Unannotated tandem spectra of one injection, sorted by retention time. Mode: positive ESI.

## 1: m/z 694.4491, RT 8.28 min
large (> 25 %): m/z 125.093; 227.128; 397.218; 509.380; 661.447; 679.474; 680.477; 691.480; 691.513; 692.505
small (≤ 25 %): m/z 414.225; 415.229; 510.393; 676.436

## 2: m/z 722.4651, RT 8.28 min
large (> 25 %): m/z 642.512; 643.513; 719.468; 720.476
small (≤ 25 %): m/z 109.102; 129.102; 145.105; 233.774; 293.207; 298.316; 343.332; 625.489; 644.510; 647.471

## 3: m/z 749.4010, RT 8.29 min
large (> 25 %): m/z 629.457; 749.408
small (≤ 25 %): m/z 173.152; 231.194; 269.719; 289.237; 309.282; 310.279; 347.275; 630.462; 647.464; 648.473; 649.474; 747.514

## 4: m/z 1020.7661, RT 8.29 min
large (> 25 %): m/z 1020.777
small (≤ 25 %): m/z 104.062; 117.095; 118.091; 173.152; 231.190; 235.180; 299.121; 393.227; 417.225; 423.192; 607.381; 1003.757; 1004.756

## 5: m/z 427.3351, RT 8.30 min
large (> 25 %): m/z 95.085; 109.100; 125.059; 143.070; 149.133; 203.179; 205.193; 207.171; 217.193; 329.284; 407.366; 425.375
small (≤ 25 %): m/z 133.098; 135.117

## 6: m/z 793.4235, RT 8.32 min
large (> 25 %): m/z 673.484; 793.431
small (≤ 25 %): m/z 135.116; 205.121; 309.283; 365.135; 674.486; 691.500; 692.502; 693.497; 694.503; 775.588; 791.533; 791.670

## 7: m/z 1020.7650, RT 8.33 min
large (> 25 %): m/z 1020.775
small (≤ 25 %): m/z 155.102; 173.154; 218.108; 231.192; 283.258; 289.238; 302.247; 309.276; 327.131; 508.369; 563.438; 860.334; 1003.734

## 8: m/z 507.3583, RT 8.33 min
large (> 25 %): m/z 507.365
small (≤ 25 %): m/z 115.112; 117.091; 136.121; 157.127; 173.149; 175.129; 175.150; 205.070; 215.118; 227.131; 231.152; 271.163; 413.255

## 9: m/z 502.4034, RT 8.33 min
large (> 25 %): m/z 229.140; 313.275; 467.371
small (≤ 25 %): m/z 123.117; 138.098; 157.119; 187.893; 243.156; 314.281; 468.371; 469.371; 499.374; 500.367; 500.408

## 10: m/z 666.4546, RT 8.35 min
large (> 25 %): m/z 370.233; 651.475; 664.480; 666.462
small (≤ 25 %): m/z 135.077; 177.111; 227.131; 227.199; 237.179; 249.157; 299.733; 377.233; 649.464; 663.481

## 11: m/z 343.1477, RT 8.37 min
large (> 25 %): m/z 105.033; 163.075; 164.076
small (≤ 25 %): m/z 106.035; 127.109; 140.972; 146.974; 187.145; 203.039; 204.131; 211.147; 283.151; 285.246; 307.266

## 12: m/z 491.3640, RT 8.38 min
large (> 25 %): m/z 491.368
small (≤ 25 %): m/z 105.070; 127.077; 133.086; 143.100; 177.113; 198.159; 208.148; 235.126; 239.149; 365.137; 372.288; 439.810; 488.337

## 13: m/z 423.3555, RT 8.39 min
large (> 25 %): m/z 95.085; 105.070; 109.100; 119.086; 121.101; 191.179; 203.177; 205.193; 217.193; 219.175; 231.212; 233.194; 245.221; 259.204

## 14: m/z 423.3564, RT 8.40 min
large (> 25 %): m/z 423.361
small (≤ 25 %): m/z 95.085; 109.099; 151.145; 177.164; 203.180; 205.192; 217.195; 219.173; 231.209; 245.190; 259.242; 405.352; 407.333

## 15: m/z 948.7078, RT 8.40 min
large (> 25 %): m/z 948.714
small (≤ 25 %): m/z 95.085; 157.097; 215.141; 255.232; 293.109; 305.967; 362.120; 443.843; 489.364; 535.280; 945.658; 945.739; 946.647

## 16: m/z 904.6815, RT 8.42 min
large (> 25 %): m/z 904.692
small (≤ 25 %): m/z 105.033; 109.098; 127.151; 244.158; 309.158; 346.201; 347.270; 589.494; 885.592; 887.667; 901.613; 901.658; 902.641

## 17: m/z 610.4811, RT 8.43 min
large (> 25 %): m/z 610.486
small (≤ 25 %): m/z 99.077; 111.082; 141.112; 157.084; 212.148; 277.213; 313.283; 407.360; 445.385; 578.516; 595.407; 596.518; 607.443

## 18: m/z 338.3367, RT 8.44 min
large (> 25 %): m/z 321.311; 338.341
small (≤ 25 %): m/z 109.098; 113.058; 114.094; 141.168; 149.132; 191.175; 211.147; 251.267; 304.316; 321.175; 322.322; 336.121

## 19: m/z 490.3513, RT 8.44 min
large (> 25 %): m/z 233.113; 490.357
small (≤ 25 %): m/z 106.073; 135.114; 194.128; 209.115; 214.130; 234.118; 235.134; 261.186; 315.217; 405.252; 410.250; 457.363

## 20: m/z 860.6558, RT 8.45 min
large (> 25 %): m/z 860.666
small (≤ 25 %): m/z 110.101; 123.038; 127.075; 158.996; 229.140; 321.203; 489.355; 517.388; 843.638; 844.640; 857.567; 857.634; 858.589

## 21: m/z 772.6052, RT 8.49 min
large (> 25 %): m/z 772.614
small (≤ 25 %): m/z 117.095; 133.084; 177.113; 221.138; 341.341; 345.228; 347.241; 365.134; 431.312; 433.319; 755.590; 756.577; 757.567

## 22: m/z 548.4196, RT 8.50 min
large (> 25 %): m/z 173.153; 295.225; 539.911; 540.412; 542.390; 548.425
small (≤ 25 %): m/z 231.197; 272.196; 277.219; 298.736; 533.457; 540.914; 541.920; 542.883

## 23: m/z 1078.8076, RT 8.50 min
large (> 25 %): m/z 1078.817
small (≤ 25 %): m/z 101.096; 115.108; 173.154; 206.108; 269.131; 288.181; 357.211; 486.387; 601.434; 732.438; 1061.066; 1061.786; 1075.742

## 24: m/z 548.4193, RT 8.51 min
large (> 25 %): m/z 539.912; 540.414; 548.424
small (≤ 25 %): m/z 115.110; 117.089; 173.154; 231.192; 233.170; 269.719; 270.219; 277.214; 295.226; 540.919; 542.389

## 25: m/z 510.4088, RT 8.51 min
large (> 25 %): m/z 193.121; 211.132
small (≤ 25 %): m/z 97.065; 99.041; 101.057; 113.059; 133.100; 147.114; 151.074; 175.112; 212.133; 213.137; 221.152; 239.160

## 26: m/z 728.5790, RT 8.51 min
large (> 25 %): m/z 711.558; 728.587
small (≤ 25 %): m/z 133.084; 227.124; 265.161; 290.139; 337.107; 341.341; 447.263; 570.473; 623.514; 691.485; 712.558; 725.535

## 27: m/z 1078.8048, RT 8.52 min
large (> 25 %): m/z 1078.817
small (≤ 25 %): m/z 115.112; 135.098; 145.095; 153.091; 173.155; 231.196; 255.232; 347.275; 516.380; 529.290; 586.409; 746.429; 1075.811

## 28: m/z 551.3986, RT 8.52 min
large (> 25 %): m/z 173.154; 539.911; 540.413; 540.915; 542.389; 542.888; 548.427; 548.930; 549.425; 551.404
small (≤ 25 %): m/z 117.089; 272.698; 289.241; 298.737

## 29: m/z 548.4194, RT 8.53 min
large (> 25 %): m/z 539.911; 540.414; 542.390; 548.425
small (≤ 25 %): m/z 115.112; 173.154; 174.155; 231.193; 233.174; 243.171; 270.215; 540.910; 542.894; 546.516

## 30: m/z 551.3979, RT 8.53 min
large (> 25 %): m/z 539.914; 540.412; 542.389; 548.425; 548.925; 549.430; 551.404
small (≤ 25 %): m/z 115.110; 173.153; 231.199; 295.223; 296.230; 540.915; 542.885

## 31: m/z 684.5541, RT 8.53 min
large (> 25 %): m/z 667.536; 684.560
small (≤ 25 %): m/z 133.087; 177.111; 313.272; 339.282; 341.344; 401.221; 415.251; 447.343; 668.540; 669.532; 681.561; 682.560

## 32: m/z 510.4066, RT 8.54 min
large (> 25 %): m/z 151.075; 211.132; 221.153; 239.162
small (≤ 25 %): m/z 109.066; 145.101; 163.110; 175.111; 181.120; 193.120; 203.141; 204.148; 212.135; 222.152

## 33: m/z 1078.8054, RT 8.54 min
large (> 25 %): m/z 1078.816
small (≤ 25 %): m/z 115.112; 137.093; 159.102; 173.150; 200.915; 211.107; 231.194; 319.229; 401.323; 423.323; 479.266; 597.432; 1061.792

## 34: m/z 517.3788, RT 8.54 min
large (> 25 %): m/z 517.384
small (≤ 25 %): m/z 106.038; 145.099; 177.089; 178.092; 221.128; 233.114; 261.144; 262.144; 300.260; 346.275; 377.185; 477.310; 515.367

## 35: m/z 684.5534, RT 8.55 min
large (> 25 %): m/z 684.561
small (≤ 25 %): m/z 133.085; 151.083; 177.109; 227.123; 341.343; 342.335; 367.141; 385.365; 415.254; 667.536; 668.536; 669.542; 682.575

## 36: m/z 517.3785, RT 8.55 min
large (> 25 %): m/z 515.366; 517.385
small (≤ 25 %): m/z 101.040; 105.070; 111.078; 152.079; 177.092; 199.132; 227.197; 233.114; 261.144; 262.144; 481.380; 515.430

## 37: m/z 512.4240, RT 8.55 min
large (> 25 %): m/z 133.101; 151.074; 193.121; 211.132; 212.135; 221.153; 239.162
small (≤ 25 %): m/z 99.042; 105.070; 129.055; 139.111; 175.108; 194.124; 233.117

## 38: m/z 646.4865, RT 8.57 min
large (> 25 %): m/z 646.492
small (≤ 25 %): m/z 107.083; 177.090; 197.123; 273.184; 309.277; 334.235; 337.105; 427.356; 523.347; 591.480; 629.494; 642.529; 644.442

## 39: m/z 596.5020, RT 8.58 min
large (> 25 %): m/z 579.480; 580.484; 596.508
small (≤ 25 %): m/z 133.085; 177.113; 221.135; 253.287; 327.201; 341.342; 385.367; 406.350; 447.405; 581.487; 593.451

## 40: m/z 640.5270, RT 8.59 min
large (> 25 %): m/z 623.506; 640.536
small (≤ 25 %): m/z 111.084; 131.068; 147.116; 183.141; 337.099; 371.229; 423.356; 424.365; 439.349; 624.515; 637.432; 638.449

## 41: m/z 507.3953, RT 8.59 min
large (> 25 %): m/z 223.130; 239.147; 507.401
small (≤ 25 %): m/z 95.046; 99.047; 133.081; 163.114; 175.116; 211.098; 211.130; 224.133; 337.811; 491.421; 505.352

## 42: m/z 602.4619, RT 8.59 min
large (> 25 %): m/z 602.466
small (≤ 25 %): m/z 125.133; 133.083; 219.137; 255.209; 265.173; 268.160; 345.210; 350.245; 571.416; 572.418; 582.487; 599.495; 600.443

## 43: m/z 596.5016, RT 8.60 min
large (> 25 %): m/z 579.481; 580.483; 596.507
small (≤ 25 %): m/z 133.085; 137.100; 177.112; 183.211; 221.137; 265.167; 327.200; 341.340; 385.364; 507.422; 581.492

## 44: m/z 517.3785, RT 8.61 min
large (> 25 %): m/z 517.386
small (≤ 25 %): m/z 106.036; 177.091; 178.095; 199.166; 223.143; 235.132; 241.173; 421.358; 467.336; 477.307; 479.449; 497.420; 515.372

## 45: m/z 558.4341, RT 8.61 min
large (> 25 %): m/z 558.442
small (≤ 25 %): m/z 98.106; 177.093; 191.108; 209.150; 211.128; 278.178; 337.098; 358.121; 409.328; 409.361; 527.390; 555.419; 556.450

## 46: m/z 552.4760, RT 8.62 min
large (> 25 %): m/z 535.456; 536.457; 552.483
small (≤ 25 %): m/z 133.086; 177.112; 253.291; 265.169; 283.175; 284.178; 341.344; 342.342; 463.399; 537.462; 538.462

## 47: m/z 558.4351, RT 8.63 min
large (> 25 %): m/z 558.442
small (≤ 25 %): m/z 113.096; 117.089; 136.089; 167.107; 265.251; 276.334; 485.378; 494.382; 521.413; 527.388; 555.456; 556.374; 556.460

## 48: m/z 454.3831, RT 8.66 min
large (> 25 %): m/z 436.378; 454.387
small (≤ 25 %): m/z 111.042; 119.083; 121.096; 133.101; 161.097; 175.014; 179.104; 196.137; 415.360; 418.365; 437.381; 438.384

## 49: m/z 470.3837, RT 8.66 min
large (> 25 %): m/z 470.388
small (≤ 25 %): m/z 117.097; 125.135; 132.994; 149.061; 153.096; 175.012; 176.015; 221.223; 271.206; 308.312; 375.343; 395.374; 431.378

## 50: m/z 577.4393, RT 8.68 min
large (> 25 %): m/z 568.934; 569.435; 577.446
small (≤ 25 %): m/z 173.154; 231.190; 241.204; 277.217; 291.217; 301.223; 328.254; 560.496; 571.412; 571.916; 575.429

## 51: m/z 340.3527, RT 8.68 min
large (> 25 %): m/z 340.356
small (≤ 25 %): m/z 104.925; 105.032; 125.119; 129.073; 135.045; 163.074; 222.025; 285.252; 287.207; 298.299; 338.106; 338.332

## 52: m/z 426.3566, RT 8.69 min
large (> 25 %): m/z 91.054; 105.068; 125.137; 127.077; 161.099; 204.180; 261.103; 289.286; 309.277; 340.358; 341.118; 377.260; 384.216; 406.233

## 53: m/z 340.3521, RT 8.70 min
large (> 25 %): m/z 340.357
small (≤ 25 %): m/z 88.073; 105.034; 105.143; 139.990; 157.119; 163.075; 164.079; 243.047; 267.272; 303.012; 337.288; 338.109; 338.341

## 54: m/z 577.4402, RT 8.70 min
large (> 25 %): m/z 568.931; 569.436; 577.446
small (≤ 25 %): m/z 115.112; 117.089; 173.153; 231.196; 233.171; 269.720; 569.933; 570.439; 571.412; 571.908; 575.414

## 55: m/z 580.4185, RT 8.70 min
large (> 25 %): m/z 173.152; 568.932; 569.436; 577.447; 577.947; 578.451; 580.424
small (≤ 25 %): m/z 117.090; 214.154; 231.196; 569.936; 571.411; 571.912; 572.411

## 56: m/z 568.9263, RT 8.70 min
large (> 25 %): m/z 568.931
small (≤ 25 %): m/z 115.108; 133.100; 173.150; 175.131; 197.114; 231.195; 243.174; 269.718; 272.189; 295.184; 315.153; 385.821; 550.467

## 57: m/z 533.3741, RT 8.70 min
large (> 25 %): m/z 533.380
small (≤ 25 %): m/z 98.982; 165.083; 193.124; 210.123; 227.200; 233.154; 249.142; 251.122; 272.169; 325.128; 393.305; 439.360; 531.381

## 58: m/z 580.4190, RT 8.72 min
large (> 25 %): m/z 173.152; 568.931; 569.435; 569.936; 577.446; 577.948; 578.447; 580.425
small (≤ 25 %): m/z 115.111; 231.193; 270.215; 298.737; 571.410; 571.913

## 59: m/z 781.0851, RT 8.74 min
large (> 25 %): m/z 781.092
small (≤ 25 %): m/z 115.110; 117.089; 125.094; 157.122; 173.154; 175.130; 283.262; 337.102; 365.135; 772.081; 778.594; 778.701; 779.511

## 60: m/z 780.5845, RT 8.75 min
large (> 25 %): m/z 780.593
small (≤ 25 %): m/z 99.115; 111.080; 117.092; 173.153; 175.129; 191.098; 233.172; 255.232; 283.269; 365.135; 776.557; 777.574; 778.573

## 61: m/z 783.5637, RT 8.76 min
large (> 25 %): m/z 780.589; 781.094; 781.589; 783.572
small (≤ 25 %): m/z 115.111; 117.088; 173.152; 175.133; 232.198; 233.172; 359.257; 365.135; 366.137; 367.139

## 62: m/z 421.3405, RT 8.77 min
large (> 25 %): m/z 217.158; 421.345
small (≤ 25 %): m/z 119.084; 121.102; 133.100; 135.116; 149.022; 173.132; 175.146; 191.177; 218.161; 231.176; 325.250; 403.332

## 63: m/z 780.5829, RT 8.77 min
large (> 25 %): m/z 365.133; 780.593
small (≤ 25 %): m/z 115.112; 117.092; 135.080; 173.153; 231.199; 233.174; 366.126; 442.407; 777.520; 777.558; 777.595; 778.653

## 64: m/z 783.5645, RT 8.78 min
large (> 25 %): m/z 365.134; 780.596; 781.091; 781.591; 783.572
small (≤ 25 %): m/z 117.087; 173.152; 175.133; 231.188; 313.199; 337.101; 369.254; 487.330; 503.350

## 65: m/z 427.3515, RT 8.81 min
large (> 25 %): m/z 409.346; 427.353
small (≤ 25 %): m/z 95.085; 109.100; 127.074; 131.085; 145.097; 153.091; 173.096; 201.165; 245.229; 407.333; 408.325; 410.346

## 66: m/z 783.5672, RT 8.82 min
large (> 25 %): m/z 780.593; 781.096; 781.592; 783.569
small (≤ 25 %): m/z 115.111; 117.091; 173.151; 175.130; 337.106; 365.134; 366.137; 570.521; 769.608; 781.516

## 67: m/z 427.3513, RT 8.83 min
large (> 25 %): m/z 173.095; 409.345; 410.350; 427.355
small (≤ 25 %): m/z 117.072; 135.114; 141.069; 145.103; 199.146; 217.897; 245.231; 269.184; 411.349; 425.283

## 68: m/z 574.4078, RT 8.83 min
large (> 25 %): m/z 574.411
small (≤ 25 %): m/z 105.072; 107.093; 135.114; 167.105; 227.128; 227.206; 295.224; 317.171; 318.171; 370.338; 539.413; 540.426; 572.395

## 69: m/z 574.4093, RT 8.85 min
large (> 25 %): m/z 317.171; 574.415
small (≤ 25 %): m/z 135.120; 177.097; 227.197; 277.216; 282.252; 295.231; 337.103; 435.376; 489.338; 537.416; 571.427; 572.393

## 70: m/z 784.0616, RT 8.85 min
large (> 25 %): m/z 365.137; 780.593; 781.092; 781.595; 784.072
small (≤ 25 %): m/z 115.111; 117.088; 173.155; 231.191; 260.237; 337.105; 366.137; 471.336; 782.102

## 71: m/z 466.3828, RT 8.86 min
large (> 25 %): m/z 175.110; 193.122
small (≤ 25 %): m/z 99.044; 105.069; 119.085; 133.100; 147.116; 157.100; 176.111; 194.124

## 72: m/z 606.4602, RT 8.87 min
large (> 25 %): m/z 606.467
small (≤ 25 %): m/z 117.091; 173.152; 183.101; 365.136; 405.348; 406.322; 423.357; 597.955; 598.455; 598.959; 600.429; 600.933; 604.451

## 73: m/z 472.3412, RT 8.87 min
large (> 25 %): m/z 472.345
small (≤ 25 %): m/z 115.073; 121.063; 132.106; 175.015; 177.076; 193.024; 197.128; 213.107; 215.103; 277.143; 295.299; 315.171; 317.006

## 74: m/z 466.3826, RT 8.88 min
large (> 25 %): m/z 175.110; 193.122
small (≤ 25 %): m/z 99.043; 101.058; 105.069; 119.084; 133.101; 147.116; 157.100; 194.126

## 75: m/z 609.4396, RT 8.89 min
large (> 25 %): m/z 423.361; 424.363; 597.957; 598.456; 606.469; 606.969; 607.468; 609.447
small (≤ 25 %): m/z 173.153; 231.195; 598.956; 600.428; 600.932; 607.417

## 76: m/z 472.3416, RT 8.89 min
large (> 25 %): m/z 175.015; 315.167; 429.369; 472.345
small (≤ 25 %): m/z 97.100; 117.067; 161.094; 189.092; 193.034; 215.098; 269.128; 277.142; 309.280; 412.354

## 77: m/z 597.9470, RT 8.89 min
large (> 25 %): m/z 173.152; 231.193; 295.189; 296.193; 298.738; 317.170; 597.950
small (≤ 25 %): m/z 195.100; 269.718; 277.178; 318.172; 405.328; 594.479; 595.478

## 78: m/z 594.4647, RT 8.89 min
large (> 25 %): m/z 277.181; 295.189
small (≤ 25 %): m/z 115.109; 125.095; 167.106; 173.153; 177.091; 183.099; 195.103; 231.197; 296.189; 298.744; 397.387; 592.466

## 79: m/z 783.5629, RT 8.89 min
large (> 25 %): m/z 780.593; 781.095; 781.593; 783.574
small (≤ 25 %): m/z 115.112; 117.090; 173.152; 174.155; 231.198; 233.177; 365.133; 472.346; 772.589; 779.571

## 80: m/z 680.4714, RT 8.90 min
large (> 25 %): m/z 365.134; 383.139; 439.204; 495.266; 663.452; 664.456
small (≤ 25 %): m/z 251.043; 327.078; 337.101; 338.108; 366.137; 384.141; 440.204; 665.456

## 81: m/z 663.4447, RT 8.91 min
large (> 25 %): m/z 327.079; 383.139; 439.199; 607.391; 663.449
small (≤ 25 %): m/z 147.116; 251.044; 328.080; 384.140; 495.263; 608.390; 621.443; 622.368; 661.471

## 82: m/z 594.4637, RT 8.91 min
large (> 25 %): m/z 195.100; 277.176; 295.189
small (≤ 25 %): m/z 115.110; 117.090; 173.150; 213.107; 221.152; 231.195; 296.190; 397.381; 398.389; 591.458; 592.466

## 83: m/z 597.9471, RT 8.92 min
large (> 25 %): m/z 115.111; 155.108; 173.154; 231.194; 239.164; 269.717; 295.189; 317.171; 595.475; 597.953
small (≤ 25 %): m/z 167.105; 195.104; 298.737; 305.206

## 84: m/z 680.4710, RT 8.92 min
large (> 25 %): m/z 327.077; 365.135; 383.139; 439.200; 495.267; 663.452; 664.455
small (≤ 25 %): m/z 251.045; 337.101; 338.104; 366.137; 440.205; 607.390; 665.457

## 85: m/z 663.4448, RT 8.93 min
large (> 25 %): m/z 327.078; 383.138; 607.390; 663.453
small (≤ 25 %): m/z 251.043; 328.084; 384.143; 385.147; 439.202; 440.200; 495.257; 551.336; 608.393; 661.459

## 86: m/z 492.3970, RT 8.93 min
large (> 25 %): m/z 133.101; 193.121
small (≤ 25 %): m/z 99.043; 105.069; 107.086; 119.087; 132.088; 137.095; 147.116; 175.111; 194.124; 203.145; 219.138; 221.154

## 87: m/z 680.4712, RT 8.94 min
large (> 25 %): m/z 327.077; 337.104; 365.135; 383.139; 439.202; 663.452; 664.456
small (≤ 25 %): m/z 307.109; 328.081; 384.143; 440.205; 495.266; 607.388; 665.461

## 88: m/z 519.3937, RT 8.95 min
large (> 25 %): m/z 517.385
small (≤ 25 %): m/z 105.033; 133.101; 161.097; 177.094; 215.051; 233.114; 235.130; 377.195; 477.309; 478.296; 519.397

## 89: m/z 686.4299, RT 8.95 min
large (> 25 %): m/z 665.460; 686.435
small (≤ 25 %): m/z 141.114; 157.122; 201.146; 261.707; 263.153; 290.725; 339.292; 385.145; 517.385; 609.390; 683.486; 684.642

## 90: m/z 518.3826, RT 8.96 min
large (> 25 %): m/z 117.069; 151.049; 177.091; 185.129; 205.135; 223.143; 233.112; 234.118; 235.132; 477.311; 478.308; 515.362; 516.368; 516.420

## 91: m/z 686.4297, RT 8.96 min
large (> 25 %): m/z 686.439
small (≤ 25 %): m/z 157.126; 161.135; 175.131; 215.169; 264.167; 264.193; 323.295; 401.229; 405.268; 427.247; 496.258; 665.465; 684.507

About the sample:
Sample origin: Homo sapiens
Acquired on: maXis
Preparation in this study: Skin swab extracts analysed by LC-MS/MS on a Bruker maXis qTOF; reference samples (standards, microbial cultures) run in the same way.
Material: skin swab
Study: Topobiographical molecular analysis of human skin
